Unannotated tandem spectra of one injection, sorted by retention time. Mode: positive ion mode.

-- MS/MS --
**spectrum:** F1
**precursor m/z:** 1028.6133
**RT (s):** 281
Product m/z, RelativeIntensity
335.1761, 18
391.2832, 18
407.3575, 11
509.1840, 49
565.2460, 82
621.3083, 999
638.3363, 362
1028.6062, 133

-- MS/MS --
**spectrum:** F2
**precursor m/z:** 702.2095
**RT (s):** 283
Product m/z, RelativeIntensity
147.0641, 18
149.0466, 15
207.0321, 61
223.0633, 152
266.9991, 136
281.0501, 209
297.0818, 94
315.0963, 34
326.9657, 19
341.0196, 310
355.0703, 623
371.1006, 536
415.0459, 20
429.0895, 421
445.1183, 398
453.1217, 18
463.1296, 20
503.1074, 18
509.1868, 45
519.1357, 35
565.2514, 20
621.3109, 51
643.2924, 107
644.2967, 411
651.1536, 17
667.1769, 175
685.1805, 16
702.2141, 999

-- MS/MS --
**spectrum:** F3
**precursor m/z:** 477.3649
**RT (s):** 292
Product m/z, RelativeIntensity
59.0637, 365
83.0867, 13
133.0855, 16
277.2113, 11
309.1284, 12
335.1743, 25
335.1949, 51
361.0950, 39
403.3529, 14
417.1359, 28
417.1602, 110
445.3614, 95
445.3766, 22
460.2762, 133
477.3643, 999

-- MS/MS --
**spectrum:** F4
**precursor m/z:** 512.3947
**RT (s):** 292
Product m/z, RelativeIntensity
89.0638, 150
133.0857, 173
141.0584, 61
177.1126, 110
221.1417, 57
239.1556, 59
327.2024, 999
343.3214, 94
347.3278, 71
373.3456, 98
375.3310, 383
379.3616, 137
381.3279, 124
389.3112, 101
391.3333, 227
391.3612, 139
405.3794, 77
407.3484, 716
417.3339, 338
419.3538, 466
431.3571, 53
435.3278, 159
435.3511, 431
449.3635, 183
477.3409, 83
495.3692, 644
495.4024, 85
512.3911, 861

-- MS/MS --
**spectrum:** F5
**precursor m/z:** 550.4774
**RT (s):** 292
Product m/z, RelativeIntensity
62.0642, 15
88.1134, 424
88.1232, 79
132.1399, 127
165.0903, 89
490.2530, 61
497.4382, 123
515.4580, 210
550.4756, 999

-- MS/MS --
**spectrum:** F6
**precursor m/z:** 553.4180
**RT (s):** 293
Product m/z, RelativeIntensity
59.0637, 213
59.0806, 33
536.4777, 50
553.4172, 999

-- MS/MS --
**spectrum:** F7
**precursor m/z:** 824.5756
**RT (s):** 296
Product m/z, RelativeIntensity
184.0734, 220
641.5091, 24
765.5049, 38
806.5686, 999
824.5773, 965

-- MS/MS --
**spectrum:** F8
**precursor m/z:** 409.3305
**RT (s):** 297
Product m/z, RelativeIntensity
57.0736, 83
71.0896, 56
113.1339, 84
121.0285, 40
149.0243, 959
149.0944, 30
150.0262, 384
150.0559, 74
151.0777, 60
165.0946, 101
167.0331, 126
168.0327, 16
168.0393, 118
177.0935, 129
179.1042, 24
191.1055, 160
237.1443, 19
251.1659, 39
265.1884, 79
280.1627, 142
293.2071, 83
307.2227, 21
349.0590, 45
361.2502, 23
373.3206, 47
392.2641, 48
392.2898, 810
409.3337, 999

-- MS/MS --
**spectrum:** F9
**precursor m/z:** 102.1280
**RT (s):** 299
Product m/z, RelativeIntensity
57.0728, 9
58.0684, 78
60.0483, 668
60.0837, 151
72.0844, 29
74.0985, 57
102.1295, 999

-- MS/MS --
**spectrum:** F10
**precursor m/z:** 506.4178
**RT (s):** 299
Product m/z, RelativeIntensity
74.0982, 207
88.1132, 999
116.0910, 35
377.0976, 187
446.3580, 543
471.2207, 70
489.3211, 213
506.4157, 325

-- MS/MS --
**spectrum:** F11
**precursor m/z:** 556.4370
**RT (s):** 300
Product m/z, RelativeIntensity
89.0607, 33
133.0837, 52
177.1108, 39
221.1305, 27
327.2101, 8
371.2263, 352
455.3360, 29
521.3014, 10
521.4577, 41
539.3809, 21
539.4221, 63
556.4424, 999

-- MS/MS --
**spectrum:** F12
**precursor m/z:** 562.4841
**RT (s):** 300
Product m/z, RelativeIntensity
55.0553, 19
83.0840, 12
88.1175, 46
100.1139, 380
480.3890, 43
481.3748, 57
562.4846, 999

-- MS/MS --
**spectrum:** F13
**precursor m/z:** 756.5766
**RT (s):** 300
Product m/z, RelativeIntensity
123.1174, 25
131.0804, 10
132.1426, 39
133.1000, 21
135.1153, 21
149.1311, 17
163.1461, 35
184.0729, 154
189.1669, 31
201.1622, 62
203.1823, 26
215.1815, 17
217.1887, 40
261.1080, 22
267.2018, 30
285.2621, 15
313.2730, 175
339.2968, 46
423.2402, 38
545.5098, 427
597.4870, 573
615.5082, 74
720.4991, 49
738.5056, 999

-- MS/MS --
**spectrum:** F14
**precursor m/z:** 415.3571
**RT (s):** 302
Product m/z, RelativeIntensity
59.0640, 16
71.0859, 46
85.0698, 46
88.1143, 101
102.1339, 31
119.0900, 66
121.1039, 30
123.0430, 23
123.0861, 30
135.0768, 48
149.0979, 42
151.0752, 380
177.0960, 174
191.1048, 108
205.1227, 101
219.1432, 20
239.2313, 32
255.1212, 44
295.1972, 47
311.2934, 36
323.2953, 37
341.2954, 44
341.3094, 249
342.1975, 25
359.3201, 52
366.3597, 78
387.3214, 54
415.3557, 999

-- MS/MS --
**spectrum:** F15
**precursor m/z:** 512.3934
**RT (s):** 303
Product m/z, RelativeIntensity
88.1155, 37
89.0644, 125
125.0623, 30
133.0854, 181
137.1350, 15
155.0696, 33
177.1158, 204
239.1340, 41
277.1829, 22
323.3321, 119
327.2023, 999
375.3245, 77
375.3456, 77
379.3532, 284
391.3521, 209
393.3118, 105
407.3461, 240
407.3625, 53
417.3317, 135
417.3481, 27
419.3481, 81
419.3568, 136
421.3636, 109
435.3444, 491
449.3541, 166
495.3810, 177
495.4077, 59

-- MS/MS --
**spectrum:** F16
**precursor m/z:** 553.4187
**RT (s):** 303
Product m/z, RelativeIntensity
59.0608, 135
59.0676, 999
430.3944, 182
518.4647, 801

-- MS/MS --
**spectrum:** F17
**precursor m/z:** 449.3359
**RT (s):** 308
Product m/z, RelativeIntensity
59.0640, 603
165.0930, 19
371.3234, 10
449.3363, 999

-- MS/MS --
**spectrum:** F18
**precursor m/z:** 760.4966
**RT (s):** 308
Product m/z, RelativeIntensity
59.0679, 42
124.9984, 75
184.0730, 999
185.0729, 91
186.0801, 76
313.2753, 79
504.3463, 75
549.4793, 105
742.5661, 305
742.6022, 152

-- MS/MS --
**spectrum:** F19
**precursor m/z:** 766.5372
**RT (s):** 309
Product m/z, RelativeIntensity
131.0830, 11
146.1622, 12
184.0788, 27
266.2842, 27
308.3014, 29
310.3232, 23
359.2598, 87
364.2454, 16
364.2638, 19
385.2707, 171
390.2809, 21
467.3653, 18
581.5356, 16
607.4963, 40
607.5143, 136
619.1796, 12
625.4951, 23
625.5193, 45
707.4508, 17
735.4291, 13
748.3635, 18
748.5274, 999
766.5442, 470

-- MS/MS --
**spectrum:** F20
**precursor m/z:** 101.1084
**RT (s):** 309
Product m/z, RelativeIntensity
55.0584, 39
56.0637, 7
59.0633, 432
60.0469, 34
84.0868, 89
101.1094, 999

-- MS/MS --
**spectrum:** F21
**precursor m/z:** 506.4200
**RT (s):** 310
Product m/z, RelativeIntensity
74.0983, 267
88.1128, 547
339.2858, 401
419.3452, 141
419.3683, 141
448.3486, 146
506.4246, 999

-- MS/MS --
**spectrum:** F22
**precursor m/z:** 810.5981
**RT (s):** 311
Product m/z, RelativeIntensity
124.9989, 7
184.0730, 198
623.4943, 10
624.4965, 7
625.5157, 11
627.5067, 6
627.5432, 8
750.4879, 33
751.5029, 11
752.5206, 10
792.5847, 595
793.5659, 9
810.5919, 999

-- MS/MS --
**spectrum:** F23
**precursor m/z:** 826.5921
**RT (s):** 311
Product m/z, RelativeIntensity
184.0726, 170
643.5161, 43
767.5082, 65
808.5796, 999
826.5858, 854

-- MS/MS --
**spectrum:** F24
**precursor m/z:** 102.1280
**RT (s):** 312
Product m/z, RelativeIntensity
57.0733, 9
58.0682, 75
60.0478, 742
60.0848, 165
72.0845, 18
74.0975, 56
102.1294, 999

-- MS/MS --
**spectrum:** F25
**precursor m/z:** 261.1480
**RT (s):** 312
Product m/z, RelativeIntensity
82.9987, 347
98.9756, 999
99.9768, 85
141.0096, 244
159.0023, 320
159.0405, 427
159.9969, 107
160.0389, 214

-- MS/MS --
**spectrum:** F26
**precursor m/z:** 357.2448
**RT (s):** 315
Product m/z, RelativeIntensity
162.9487, 574
348.2453, 295
357.2490, 999

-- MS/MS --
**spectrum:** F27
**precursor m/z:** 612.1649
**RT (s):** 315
Product m/z, RelativeIntensity
207.0329, 120
223.0627, 310
250.9629, 26
266.9863, 34
267.0038, 53
281.0513, 866
297.0435, 28
297.0809, 587
299.0619, 71
355.0667, 999
371.1066, 12
373.0742, 16
373.0901, 48
400.9813, 25
487.0405, 45
595.1345, 360
612.1640, 759

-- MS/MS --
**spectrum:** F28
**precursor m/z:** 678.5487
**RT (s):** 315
Product m/z, RelativeIntensity
125.0012, 5
184.0735, 224
185.0764, 104
186.0770, 107
187.0817, 20
618.1621, 9
660.5418, 16
676.3838, 7
678.5505, 999

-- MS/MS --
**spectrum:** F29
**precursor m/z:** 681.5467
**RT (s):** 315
Product m/z, RelativeIntensity
363.1663, 6
468.4747, 32
474.4766, 8
492.4789, 11
498.4807, 148
509.1744, 12
565.2546, 10
621.2957, 9
621.3218, 19
622.4775, 297
681.5481, 999

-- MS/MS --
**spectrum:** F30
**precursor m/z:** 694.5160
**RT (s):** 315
Product m/z, RelativeIntensity
74.0982, 8
74.1065, 7
86.0976, 10
184.0786, 10
219.1751, 25
253.2476, 12
280.2601, 18
346.0101, 14
407.2489, 7
418.1906, 8
444.2212, 10
448.7761, 21
474.4521, 32
474.4670, 38
474.4855, 21
492.4747, 90
492.5029, 8
579.5307, 284
621.3067, 9
621.3427, 27
635.4252, 6
641.4843, 13
654.3887, 32
654.4336, 35
655.4060, 9
664.9825, 80
665.4678, 19
694.5146, 999

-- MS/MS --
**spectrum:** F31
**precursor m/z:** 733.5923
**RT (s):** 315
Product m/z, RelativeIntensity
184.0734, 285
675.5429, 999
733.5888, 230

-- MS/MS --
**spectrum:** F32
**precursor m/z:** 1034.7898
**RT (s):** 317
Product m/z, RelativeIntensity
514.4352, 13
514.4652, 41
514.4864, 13
638.4459, 232
639.4491, 34
643.3301, 48
644.3139, 29
644.3312, 61
697.5262, 999
697.5735, 15
698.4965, 10
698.5392, 36
848.5659, 17
1034.7917, 363

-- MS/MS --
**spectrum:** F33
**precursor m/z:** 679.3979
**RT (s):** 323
Product m/z, RelativeIntensity
59.0636, 397
184.0725, 999
185.0781, 206
619.1834, 187
621.3205, 51
621.3453, 164

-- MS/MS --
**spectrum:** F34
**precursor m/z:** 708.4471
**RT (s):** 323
Product m/z, RelativeIntensity
88.1130, 471
184.0709, 25
259.2055, 34
492.4707, 30
495.4856, 108
500.4776, 42
501.4836, 79
501.5028, 21
518.4895, 32
519.5007, 43
524.4860, 53
524.5065, 58
525.5034, 550
593.5205, 76
617.1746, 27
621.3473, 293
648.4886, 98
649.4948, 999
691.3389, 28
706.2686, 92

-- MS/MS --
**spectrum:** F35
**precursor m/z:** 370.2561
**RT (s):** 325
Product m/z, RelativeIntensity
59.0698, 33
82.0662, 29
118.9195, 18
136.9300, 13
162.9479, 247
184.0780, 44
222.0191, 64
262.2547, 288
353.3242, 121
361.2578, 256
370.2546, 999

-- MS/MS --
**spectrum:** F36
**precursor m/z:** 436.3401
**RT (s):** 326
Product m/z, RelativeIntensity
113.1357, 20
149.0231, 865
167.0322, 148
261.1504, 124
279.1555, 202
375.9774, 74
391.2805, 834
436.3365, 999

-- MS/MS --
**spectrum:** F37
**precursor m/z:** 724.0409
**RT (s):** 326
Product m/z, RelativeIntensity
146.9824, 37
500.4909, 20
540.4738, 787
541.4763, 449
664.4656, 999
665.4666, 739
724.0399, 168

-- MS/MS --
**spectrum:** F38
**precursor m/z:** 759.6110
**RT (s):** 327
Product m/z, RelativeIntensity
184.0722, 371
185.0766, 20
699.5300, 15
701.5562, 999

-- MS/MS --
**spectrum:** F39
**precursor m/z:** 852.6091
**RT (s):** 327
Product m/z, RelativeIntensity
184.0732, 212
793.5289, 10
834.5974, 972
852.6070, 999

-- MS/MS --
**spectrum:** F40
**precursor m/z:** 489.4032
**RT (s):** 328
Product m/z, RelativeIntensity
59.0639, 171
59.0750, 33
191.1472, 27
489.4043, 999

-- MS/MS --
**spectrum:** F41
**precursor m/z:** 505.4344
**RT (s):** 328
Product m/z, RelativeIntensity
59.0634, 347
135.0763, 6
219.1834, 30
445.3510, 6
445.3689, 6
447.3937, 17
470.3688, 29
505.4366, 999

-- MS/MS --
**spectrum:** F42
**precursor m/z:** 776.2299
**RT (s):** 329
Product m/z, RelativeIntensity
147.0648, 12
184.0727, 7
207.0329, 15
221.0868, 11
223.0616, 47
266.9980, 53
281.0512, 137
297.0825, 45
315.0934, 7
324.9894, 7
326.9681, 8
341.0169, 120
355.0692, 328
371.1022, 308
389.1078, 27
415.0343, 21
429.0894, 163
445.1206, 183
503.1079, 134
519.1359, 40
593.4517, 7
701.5676, 10
717.4349, 10
723.5201, 10
723.5396, 11
725.1724, 11
741.1954, 119
776.2292, 999

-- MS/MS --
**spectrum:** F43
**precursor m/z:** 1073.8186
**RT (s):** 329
Product m/z, RelativeIntensity
469.3592, 91
540.4463, 23
540.4734, 95
627.3092, 25
627.4649, 51
664.4216, 17
664.4435, 33
664.4617, 25
664.4835, 105
665.4535, 52
723.5027, 124
723.5392, 999
723.6029, 18
724.5448, 36
1073.8121, 917

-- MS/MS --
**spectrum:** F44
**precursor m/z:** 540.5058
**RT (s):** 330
Product m/z, RelativeIntensity
59.0649, 595
60.0677, 51
74.0965, 85
88.1109, 420
88.1228, 123
89.1146, 227
133.0854, 76
151.1464, 40
241.2221, 51
327.1990, 296
453.3898, 999
487.3395, 289
505.4138, 368
523.3917, 125
523.4473, 225
523.4651, 75

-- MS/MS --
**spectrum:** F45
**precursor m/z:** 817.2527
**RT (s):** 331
Product m/z, RelativeIntensity
59.0634, 87
179.1095, 45
184.0711, 39
219.1752, 89
220.1757, 22
318.1880, 27
470.2292, 21
641.4592, 19
665.4713, 15
723.5500, 31
724.5342, 20
726.4673, 15
744.4734, 46
757.5566, 5
782.5599, 16
786.0026, 16
787.0397, 16
799.5460, 16
800.4926, 11
800.5030, 28
800.5283, 83
801.5347, 28
805.5337, 21
817.2614, 999

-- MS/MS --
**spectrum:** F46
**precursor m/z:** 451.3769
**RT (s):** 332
Product m/z, RelativeIntensity
57.0738, 41
71.0869, 67
119.0874, 42
151.0759, 170
163.0752, 91
163.1134, 54
165.0915, 185
177.0882, 198
179.1098, 81
191.1055, 68
193.1216, 70
205.1235, 105
229.1597, 48
251.1671, 74
261.1867, 93
265.1776, 88
279.1904, 90
289.2101, 45
293.2090, 68
307.2272, 112
317.2456, 56
321.2428, 69
355.3018, 91
373.3094, 143
391.3142, 112
391.3300, 79
409.3309, 343
451.3789, 999

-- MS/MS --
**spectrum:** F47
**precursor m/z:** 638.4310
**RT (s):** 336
Product m/z, RelativeIntensity
88.1138, 255
223.0488, 15
271.2023, 8
279.1171, 8
297.1247, 7
335.1747, 18
453.1126, 31
509.1834, 70
551.3243, 11
565.2414, 66
621.3109, 357
638.4306, 999

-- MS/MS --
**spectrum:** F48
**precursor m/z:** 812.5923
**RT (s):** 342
Product m/z, RelativeIntensity
184.0736, 216
627.5354, 32
717.4346, 13
752.5132, 11
754.5358, 944
776.5168, 88
789.5056, 17
794.6031, 376
812.6041, 999

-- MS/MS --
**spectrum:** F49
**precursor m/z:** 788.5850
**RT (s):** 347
Product m/z, RelativeIntensity
184.0728, 173
577.5121, 14
730.5347, 999
770.5975, 32
788.5882, 533

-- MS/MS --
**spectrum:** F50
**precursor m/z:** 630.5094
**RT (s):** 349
Product m/z, RelativeIntensity
100.1120, 52
104.9977, 34
179.1796, 15
247.2462, 14
273.1797, 14
345.2123, 112
367.3676, 11
369.3413, 61
413.2396, 23
445.3704, 24
457.4710, 19
469.3678, 46
469.3776, 31
475.4924, 65
493.4883, 43
493.5099, 102
521.4759, 61
521.4998, 13
531.3794, 22
531.4094, 607
570.4261, 14
571.3602, 14
577.5187, 81
595.5304, 28
613.5076, 7
613.5345, 124
613.5608, 21
630.5021, 999

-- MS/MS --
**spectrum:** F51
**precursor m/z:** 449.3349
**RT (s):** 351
Product m/z, RelativeIntensity
59.0629, 626
408.3300, 85
431.3779, 58
449.3381, 999

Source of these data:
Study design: Mice fed a 5% ethanol diet for 10 days were injected with adenovirus expressing shRNA against Bmal1 or a control shRNA (Lacz) to test how Bmal1 knockdown affects liver metabolism. Liver tissue from each group was pooled. Pooled plasma, lipid standards and pooled experiment samples served as QC and standards.
Method: positive mode
Run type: pooled QC
Title: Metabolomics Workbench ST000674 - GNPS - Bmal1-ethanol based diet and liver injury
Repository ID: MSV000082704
